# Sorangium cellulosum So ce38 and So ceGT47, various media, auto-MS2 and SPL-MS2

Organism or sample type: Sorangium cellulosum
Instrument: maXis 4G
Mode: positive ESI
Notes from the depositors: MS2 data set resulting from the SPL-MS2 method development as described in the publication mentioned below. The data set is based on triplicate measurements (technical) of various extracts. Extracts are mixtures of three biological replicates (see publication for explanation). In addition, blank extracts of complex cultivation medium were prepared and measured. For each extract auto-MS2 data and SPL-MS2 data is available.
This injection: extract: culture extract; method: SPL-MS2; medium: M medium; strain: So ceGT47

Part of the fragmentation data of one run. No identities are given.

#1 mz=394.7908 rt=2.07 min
185.1653:1.00
379.6927:0.71
226.1185:0.63
286.1866:0.59
355.1600:0.57
240.1344:0.54
327.1288:0.53
303.2137:0.49
379.2016:0.41
198.1241:0.35

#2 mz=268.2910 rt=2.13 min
209.1289:1.00
226.1547:0.28
210.1309:0.17
181.1329:0.10

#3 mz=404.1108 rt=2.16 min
394.8948:1.00
402.2110:0.80
226.1192:0.76
198.1217:0.55
185.1650:0.45
393.6959:0.43
175.1193:0.40
393.2057:0.36
394.1964:0.36
333.1790:0.34

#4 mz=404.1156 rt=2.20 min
337.2152:1.00
402.2076:0.89
344.2247:0.78
185.1645:0.67
175.1193:0.51
344.7263:0.47
338.1840:0.42
226.1195:0.41
393.6951:0.41
333.1768:0.34

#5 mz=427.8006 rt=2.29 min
418.2371:1.00
318.1712:0.82
226.1185:0.79
185.1651:0.76
356.8559:0.75
403.8968:0.63
369.8727:0.62
404.2260:0.59
355.1685:0.51
402.2106:0.43

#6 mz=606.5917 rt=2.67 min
557.3077:1.00
557.8095:0.43
558.3094:0.23
405.7298:0.20
521.7903:0.17
598.2737:0.15
597.7721:0.14
504.7358:0.14
513.2771:0.13
474.2432:0.13

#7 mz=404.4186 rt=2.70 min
213.0156:1.00
195.0060:0.17
323.1965:0.15
269.0767:0.11
260.1795:0.11
230.1362:0.08
325.1827:0.08
347.6931:0.07
250.0923:0.07
390.4219:0.06

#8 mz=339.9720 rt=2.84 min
303.1445:1.00
320.1704:0.55
261.1224:0.18
304.1480:0.14
286.1209:0.09
321.1722:0.07
244.0989:0.07
225.1722:0.05
185.1054:0.05

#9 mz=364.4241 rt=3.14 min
253.1656:1.00
270.1916:0.31
187.1079:0.24
341.2653:0.13
254.1676:0.11
211.1484:0.08
352.2333:0.07
185.1035:0.06
312.2019:0.06
341.1929:0.06

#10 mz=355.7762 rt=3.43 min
329.1917:1.00
312.1657:0.88
226.1185:0.31
209.0918:0.26
243.1447:0.24
215.1143:0.22
197.1288:0.19
313.1702:0.19
175.1183:0.18
269.1600:0.16

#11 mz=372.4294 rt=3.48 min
244.1648:1.00
331.1975:0.62
187.1068:0.20
226.1553:0.19
245.1679:0.15
332.2008:0.14
300.1923:0.12
201.1236:0.11
185.1647:0.10
185.0921:0.10

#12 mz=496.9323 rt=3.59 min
253.1656:1.00
270.1920:0.55
369.2602:0.47
283.1286:0.45
182.0813:0.42
341.2650:0.34
397.7301:0.23
315.1647:0.20
383.7316:0.20
325.1491:0.18

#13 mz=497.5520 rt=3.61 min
253.1659:1.00
441.9494:0.68
283.1282:0.62
270.1923:0.59
369.2588:0.57
442.2844:0.52
182.0808:0.44
341.2648:0.31
479.2603:0.24
397.7287:0.20

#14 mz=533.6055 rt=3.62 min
476.7387:1.00
477.2409:0.54
257.1241:0.38
455.2121:0.33
227.1032:0.31
356.1443:0.31
259.0918:0.29
477.7425:0.19
385.1832:0.18
498.2629:0.18

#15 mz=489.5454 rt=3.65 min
253.1658:1.00
270.1924:0.61
369.2596:0.60
283.1288:0.53
182.0807:0.46
341.2644:0.38
254.1680:0.28
452.2557:0.20
339.2076:0.19
348.1540:0.19

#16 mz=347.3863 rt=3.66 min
303.1446:1.00
320.1716:0.36
304.1468:0.17
261.1233:0.12
321.1713:0.08
225.1720:0.08
270.1911:0.06
185.1031:0.06
325.2081:0.05
233.1287:0.05

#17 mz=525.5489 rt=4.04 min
303.1631:1.00
389.1920:0.64
245.1278:0.35
317.1590:0.33
292.1400:0.32
361.1971:0.25
426.2239:0.19
264.1454:0.17
367.1954:0.16
352.6945:0.16

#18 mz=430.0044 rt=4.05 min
253.1660:1.00
270.1913:0.37
341.2640:0.26
352.2330:0.21
318.1476:0.15
426.2832:0.15
254.1695:0.14
369.2600:0.14
398.2864:0.11
352.6941:0.10

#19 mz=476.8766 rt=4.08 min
294.1550:1.00
243.1436:0.89
226.1191:0.87
429.7452:0.67
209.0921:0.58
169.1340:0.58
311.1741:0.58
197.1286:0.58
185.1282:0.49
413.2272:0.42

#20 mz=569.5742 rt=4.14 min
476.7390:1.00
477.2399:0.42
356.1433:0.36
455.2121:0.29
227.1015:0.28
257.1244:0.26
467.7334:0.22
477.7417:0.20
199.1077:0.18
358.1602:0.13

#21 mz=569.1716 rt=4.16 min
476.7384:1.00
477.2392:0.67
356.1440:0.44
455.2133:0.31
257.1237:0.23
227.1024:0.20
467.7350:0.18
477.7422:0.17
385.1803:0.15
358.1595:0.14

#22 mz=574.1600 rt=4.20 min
358.1707:1.00
308.1711:0.64
379.2073:0.64
341.1457:0.50
212.1030:0.48
261.1184:0.35
359.1721:0.25
298.1755:0.24
244.0921:0.20
351.2124:0.20

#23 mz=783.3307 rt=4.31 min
358.1714:1.00
326.2428:0.22
359.1737:0.19
227.1746:0.16
226.1181:0.14
457.2390:0.11
425.3094:0.09
327.2458:0.05
341.1454:0.05
397.3148:0.03

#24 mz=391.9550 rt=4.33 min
227.1752:1.00
199.1806:0.50
326.2419:0.38
327.2453:0.21
341.1442:0.20
226.1188:0.20
261.1185:0.17
227.0651:0.17
243.1086:0.16
358.1723:0.15

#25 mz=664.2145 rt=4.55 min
607.2934:1.00
607.7949:0.62
608.2958:0.44
467.7326:0.29
518.2354:0.24
598.7849:0.22
356.1445:0.21
227.1025:0.19
211.1429:0.19
455.2121:0.17

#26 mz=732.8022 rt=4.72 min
569.7765:1.00
570.2776:0.61
626.3179:0.52
213.1595:0.48
626.8195:0.40
570.7801:0.20
627.3196:0.18
514.2613:0.12
326.2425:0.12
185.1653:0.10

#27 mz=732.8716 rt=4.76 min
570.2727:1.00
569.7758:0.73
626.3188:0.60
626.8160:0.51
213.1596:0.47
682.0149:0.29
627.3123:0.29
570.7747:0.28
326.2415:0.24
456.2855:0.23

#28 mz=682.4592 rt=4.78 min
199.1810:1.00
227.1757:0.34
643.8152:0.24
400.1452:0.24
411.2450:0.22
579.7952:0.22
229.1175:0.21
579.2952:0.21
331.1249:0.18
344.1873:0.16

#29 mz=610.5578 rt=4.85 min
392.1805:1.00
227.1019:0.54
393.1844:0.23
277.1176:0.21
199.1072:0.13
374.1706:0.10
295.1281:0.09
394.1860:0.07
228.1052:0.06
463.2180:0.06

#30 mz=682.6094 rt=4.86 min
299.1703:1.00
228.1341:0.54
476.7380:0.28
455.2127:0.28
356.1445:0.21
367.2339:0.20
257.1243:0.16
384.2583:0.14
300.1737:0.14
477.2417:0.13

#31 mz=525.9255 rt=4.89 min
243.1445:1.00
294.1547:0.84
185.1284:0.84
226.1185:0.70
197.1284:0.69
169.1337:0.57
311.1713:0.46
209.0923:0.37
413.2290:0.36
439.2656:0.34

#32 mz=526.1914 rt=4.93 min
417.2228:1.00
227.1021:0.97
374.1701:0.91
417.7233:0.62
347.1917:0.49
191.1179:0.48
372.6988:0.32
199.1075:0.31
487.2527:0.23
277.1176:0.22

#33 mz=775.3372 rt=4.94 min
312.2275:1.00
562.7681:0.89
213.1597:0.62
563.2703:0.57
619.3105:0.36
619.8111:0.24
313.2303:0.23
425.3115:0.22
571.2821:0.19
417.2228:0.17

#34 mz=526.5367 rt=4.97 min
417.2231:1.00
374.1701:0.75
227.1025:0.66
347.1914:0.47
417.7242:0.41
487.2548:0.27
219.1125:0.27
199.1078:0.26
372.6989:0.26
375.1713:0.22

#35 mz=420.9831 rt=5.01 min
298.2122:1.00
227.1751:0.94
199.1805:0.44
256.1287:0.42
238.1188:0.41
397.2790:0.22
327.2028:0.20
355.1959:0.16
228.1788:0.14
341.2163:0.14

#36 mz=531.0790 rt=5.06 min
421.7047:1.00
227.1107:0.53
422.2063:0.42
374.1709:0.36
356.1542:0.31
191.1180:0.26
464.9633:0.21
422.7068:0.18
199.1089:0.16
469.2380:0.16

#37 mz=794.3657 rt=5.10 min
283.1434:1.00
311.1380:0.74
424.2211:0.29
639.3302:0.25
638.8264:0.25
407.2651:0.17
312.1413:0.16
604.6544:0.14
284.1463:0.12
675.3585:0.11

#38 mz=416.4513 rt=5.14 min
278.1378:1.00
274.1063:0.83
296.1489:0.57
215.1062:0.48
243.1013:0.43
261.1123:0.26
205.0857:0.18
292.1182:0.18
279.1417:0.18
194.1171:0.18

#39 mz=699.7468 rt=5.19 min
607.2949:1.00
607.7963:0.75
320.1120:0.29
608.2969:0.23
356.1441:0.21
227.1023:0.21
536.2730:0.20
467.7332:0.17
455.2134:0.16
598.7855:0.14

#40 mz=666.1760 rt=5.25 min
500.2762:1.00
500.7766:0.57
573.8097:0.47
185.1274:0.30
574.3108:0.28
501.2780:0.21
611.3127:0.19
512.2455:0.15
441.2088:0.13
260.1953:0.12

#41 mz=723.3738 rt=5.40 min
444.2438:1.00
256.1296:0.27
327.2023:0.26
355.1960:0.25
605.2662:0.19
445.2478:0.17
451.7388:0.14
452.2419:0.13
238.1194:0.13
501.7733:0.11

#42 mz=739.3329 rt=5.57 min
412.2551:1.00
341.2176:0.78
455.2129:0.48
299.1704:0.47
525.3389:0.35
356.1438:0.35
597.3383:0.34
199.1811:0.34
413.2565:0.29
227.1753:0.28

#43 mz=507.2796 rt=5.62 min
255.0650:1.00
229.1179:0.19
201.1233:0.15
256.0688:0.12
257.1279:0.10
279.1705:0.10
201.1371:0.09
344.1597:0.08
491.2289:0.06
394.1771:0.06

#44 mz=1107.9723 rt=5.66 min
439.3557:1.00
421.3450:0.52
440.3595:0.37
457.3647:0.35
422.3480:0.19
458.3688:0.16
615.3862:0.13
403.3342:0.09
295.1018:0.08
321.0809:0.07

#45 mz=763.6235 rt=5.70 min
387.2221:1.00
657.3564:0.37
282.1801:0.35
544.2749:0.32
534.2892:0.21
316.1647:0.18
388.2259:0.17
658.3611:0.16
229.1163:0.15
376.1856:0.14

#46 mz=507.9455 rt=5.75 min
245.1281:1.00
217.1338:0.90
392.1957:0.24
263.1383:0.24
360.1901:0.24
246.1307:0.19
218.1371:0.15
267.1492:0.11
361.1941:0.07
264.1420:0.06

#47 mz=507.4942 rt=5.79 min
227.1756:1.00
245.1287:0.63
217.1330:0.41
360.1895:0.21
263.1379:0.21
228.1794:0.19
246.1311:0.16
392.1963:0.14
218.1357:0.08
264.1425:0.06

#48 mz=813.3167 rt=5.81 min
299.1711:1.00
228.1337:0.26
607.2932:0.20
412.2548:0.16
300.1740:0.15
384.2602:0.13
518.2346:0.12
607.7982:0.09
664.3339:0.09
227.1740:0.08

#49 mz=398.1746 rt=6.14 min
278.1381:1.00
215.1069:0.19
261.1112:0.18
172.0967:0.17
279.1416:0.14
276.1227:0.09
280.1417:0.08
233.1177:0.07
204.1026:0.07
187.1119:0.07

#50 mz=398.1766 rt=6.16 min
278.1386:1.00
215.1072:0.26
172.0974:0.19
274.1073:0.19
279.1412:0.17
261.1102:0.13
260.1270:0.10
264.0661:0.09
173.0989:0.08
276.1241:0.08

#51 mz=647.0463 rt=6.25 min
360.2274:1.00
247.1441:0.90
244.1293:0.68
473.3112:0.32
219.1494:0.25
573.2490:0.17
361.2307:0.15
227.1756:0.15
326.2426:0.13
248.1467:0.12

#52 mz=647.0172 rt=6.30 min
360.2274:1.00
247.1440:0.86
473.3110:0.34
244.1291:0.29
361.2307:0.22
219.1489:0.20
248.1465:0.20
227.1754:0.16
474.3132:0.14
445.3171:0.14

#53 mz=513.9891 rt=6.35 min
298.2118:1.00
227.1752:0.96
188.0707:0.87
205.0972:0.76
355.1965:0.73
256.1282:0.61
276.1338:0.59
327.2020:0.59
199.1808:0.45
426.2336:0.41

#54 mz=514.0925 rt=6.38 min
298.2122:1.00
227.1754:0.96
205.0975:0.78
188.0708:0.73
256.1289:0.65
355.1967:0.64
199.1803:0.59
327.2015:0.59
276.1339:0.59
426.2336:0.37

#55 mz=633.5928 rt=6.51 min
316.1647:1.00
245.1280:0.80
486.2681:0.47
401.2531:0.45
429.2479:0.41
282.1803:0.41
318.1794:0.31
217.1331:0.27
317.1673:0.25
205.0977:0.21

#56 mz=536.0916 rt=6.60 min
391.1962:1.00
226.1188:0.78
374.1702:0.58
268.1646:0.51
277.1178:0.46
393.2483:0.40
353.2533:0.30
276.1342:0.29
392.1986:0.28
367.2327:0.25

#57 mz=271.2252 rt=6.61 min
215.0702:1.00
243.0651:0.98
253.0494:0.61
197.0595:0.23
244.0672:0.14
216.0724:0.12
254.0531:0.10
187.0740:0.10
225.0553:0.09
153.0179:0.09

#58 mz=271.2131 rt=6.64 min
215.0704:1.00
243.0643:0.95
253.0492:0.70
244.0673:0.22
216.0724:0.18
197.0593:0.15
169.0649:0.12
153.0187:0.09
225.0528:0.09
254.0539:0.08

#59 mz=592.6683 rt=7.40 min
226.1186:1.00
504.2800:0.83
279.1699:0.41
268.1643:0.34
373.1853:0.30
487.2541:0.23
505.2849:0.23
452.3214:0.22
563.3527:0.22
581.3616:0.19

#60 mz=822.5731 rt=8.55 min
293.0972:1.00
293.1311:0.81
585.2202:0.62
236.1101:0.49
567.2096:0.38
311.1073:0.18
380.1633:0.18
568.2135:0.16
586.2220:0.16
294.1339:0.14
